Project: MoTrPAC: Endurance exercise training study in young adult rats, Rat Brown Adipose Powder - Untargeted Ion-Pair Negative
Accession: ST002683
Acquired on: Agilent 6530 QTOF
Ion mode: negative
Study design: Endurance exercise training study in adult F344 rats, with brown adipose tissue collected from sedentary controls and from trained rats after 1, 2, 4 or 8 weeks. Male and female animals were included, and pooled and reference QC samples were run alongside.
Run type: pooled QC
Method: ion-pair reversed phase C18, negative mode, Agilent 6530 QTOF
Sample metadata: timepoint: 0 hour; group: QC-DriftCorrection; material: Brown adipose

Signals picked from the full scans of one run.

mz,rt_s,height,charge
201.038,387,1.6e4,1
287.052,390,1.4e4,1
289.033,394,2.0e4,-
519.052,395,8.5e4,1
525.072,395,2.9e4,1
541.033,395,2.8e4,1
549.062,395,1.6e4,1
356.998,395,1.4e4,-
378.981,395,1.4e4,1
259.022,396,1.1e5,1
96.970,396,2.5e4,-
358.947,396,2.2e4,1
265.042,396,1.8e4,-
341.025,396,1.3e4,1
485.093,397,1.7e4,1
203.083,398,4.6e4,1
285.086,398,1.3e4,1
116.929,399,2.2e4,1
217.003,399,1.9e4,-
249.055,399,1.3e4,-
453.018,402,2.1e4,1
431.036,403,9.9e4,1
462.977,403,1.8e4,1
625.032,404,2.9e4,1
797.044,404,2.0e4,1
270.932,404,1.9e4,1
552.983,404,1.8e4,-
991.040,404,1.4e4,1
343.021,405,1.1e6,1
171.007,405,5.3e5,1
537.016,405,1.5e5,1
709.029,405,8.1e4,1
78.960,405,7.2e4,-
515.034,405,4.1e4,-
903.024,405,4.0e4,1
731.011,405,2.6e4,1
897.007,405,2.2e4,1
1091.003,405,2.1e4,1
472.063,405,1.8e4,1
724.996,405,1.6e4,1
440.989,405,1.5e4,1
1069.021,405,1.4e4,1
1097.019,405,1.4e4,1
365.002,406,9.6e4,1
558.998,407,1.7e4,1
253.010,407,1.3e4,-
485.015,408,1.4e4,-
297.036,409,5.4e4,1
330.974,409,1.5e4,-
829.005,412,1.9e4,-
822.991,412,1.8e4,1
1000.990,412,1.3e4,-
306.028,413,1.8e6,1
613.063,413,3.7e5,1
807.027,413,5.5e4,1
272.046,413,5.0e4,1
387.939,413,2.9e4,1
385.942,413,2.6e4,1
80.905,413,2.2e4,-
78.907,413,2.0e4,-
300.000,413,1.8e4,-
1136.040,413,1.3e4,1
635.041,414,3.7e5,1
651.005,414,4.6e4,1
964.053,414,3.8e4,1
607.036,414,3.5e4,1
958.038,414,3.4e4,1
980.016,414,2.2e4,1
668.973,414,2.1e4,1
729.997,414,1.7e4,1
733.001,414,1.6e4,1
1037.032,414,1.5e4,1
976.007,414,1.4e4,1
473.026,415,9.0e4,1
405.937,415,5.7e4,1
165.992,415,5.4e4,1
403.983,415,3.8e4,1
657.019,415,3.3e4,1
325.939,415,3.2e4,1
672.982,415,1.8e4,-
476.000,415,1.3e4,-
328.006,416,1.2e5,1
425.966,416,2.3e4,-
495.004,416,1.3e4,1
61.989,421,1.3e4,-
141.017,426,1.4e4,-
146.966,427,2.5e4,-
116.929,427,1.6e4,-
299.006,427,1.6e4,-
130.945,427,1.3e4,-
760.078,430,7.9e4,-
834.115,430,2.4e4,1
662.103,432,1.3e6,1
540.055,432,7.6e5,1
993.658,432,2.6e5,2
662.604,432,7.1e4,-
601.079,432,2.3e4,2
932.633,432,2.2e4,2
762.029,434,2.2e4,1
744.105,435,4.7e4,1
684.084,435,4.3e4,1
725.097,435,3.0e4,1
1004.648,435,2.8e4,2
562.036,435,2.2e4,1
761.080,435,2.2e4,-
612.069,435,1.5e4,2
980.017,436,4.2e5,1
982.991,436,1.6e5,1
1051.946,436,4.1e4,1
955.971,436,2.8e4,-
1037.931,436,2.6e4,-
747.080,436,1.7e4,1
644.039,436,1.5e4,1
985.153,439,1.9e4,1
322.045,440,4.4e4,1
61.990,441,1.9e4,-
146.967,443,3.2e4,-
423.000,446,1.4e4,1
229.013,452,1.9e4,1
350.110,453,1.8e4,1
116.929,457,1.9e4,-
217.004,461,4.4e4,-
299.007,461,2.0e4,-
214.182,461,1.8e4,-
59.015,461,1.3e4,-
141.018,462,2.5e4,1
130.945,462,2.4e4,-
423.000,462,1.7e4,1
234.977,462,1.5e4,-
340.996,462,1.3e4,-
381.010,463,2.0e4,1
305.024,463,1.3e4,-
146.967,464,3.4e4,-
303.033,464,1.2e4,-
96.970,470,1.3e4,-
515.009,472,1.3e4,1
493.027,473,5.3e4,1
323.029,474,4.7e5,1
647.065,474,2.9e5,1
408.007,474,6.3e4,1
669.046,474,4.1e4,1
971.100,474,4.0e4,1
345.011,474,3.9e4,1
993.082,474,2.5e4,1
422.955,474,1.7e4,-
421.000,474,1.6e4,1
405.031,474,1.5e4,1
686.039,480,1.5e4,1
347.016,481,2.9e5,1
1043.060,481,1.2e4,1
362.026,482,2.2e5,1
710.049,482,1.7e5,1
695.039,482,1.0e5,1
725.058,482,7.5e4,1
1073.081,482,4.1e4,1
1058.071,482,3.8e4,1
348.062,482,2.5e4,1
732.029,482,2.2e4,1
1095.061,482,2.2e4,1
1080.051,482,2.0e4,1
431.988,482,1.9e4,1
410.007,482,1.3e4,1
446.997,483,1.9e4,1
747.039,483,1.8e4,1
982.923,483,1.5e4,-
1088.089,483,1.4e4,1
61.985,485,1.2e4,-
146.966,496,1.8e4,-
61.989,502,2.7e4,-
335.065,507,2.2e4,1
431.034,511,9.0e4,1
1084.145,511,2.6e4,-
693.119,512,2.1e6,1
346.056,512,2.0e6,1
1040.183,512,7.4e5,1
1062.164,512,1.3e5,1
715.101,512,1.1e5,1
409.051,512,6.7e4,1
428.059,512,6.6e4,1
708.137,512,1.9e4,-
444.030,512,1.7e4,1
1078.133,512,1.6e4,1
565.166,513,1.5e5,1
445.981,513,9.2e4,1
218.103,513,5.3e4,1
437.214,513,2.1e4,1
587.149,513,1.5e4,1
281.099,514,2.4e4,1
318.029,514,2.3e4,1
303.081,514,1.3e4,1
800.079,516,1.5e4,1
309.113,519,6.0e4,1
146.966,527,1.8e4,-
611.145,544,2.0e6,1
633.127,544,1.4e5,1
958.207,544,1.7e4,1
982.992,546,6.2e5,1
980.017,546,3.4e5,1
978.978,546,2.9e4,-
649.095,546,1.6e4,1
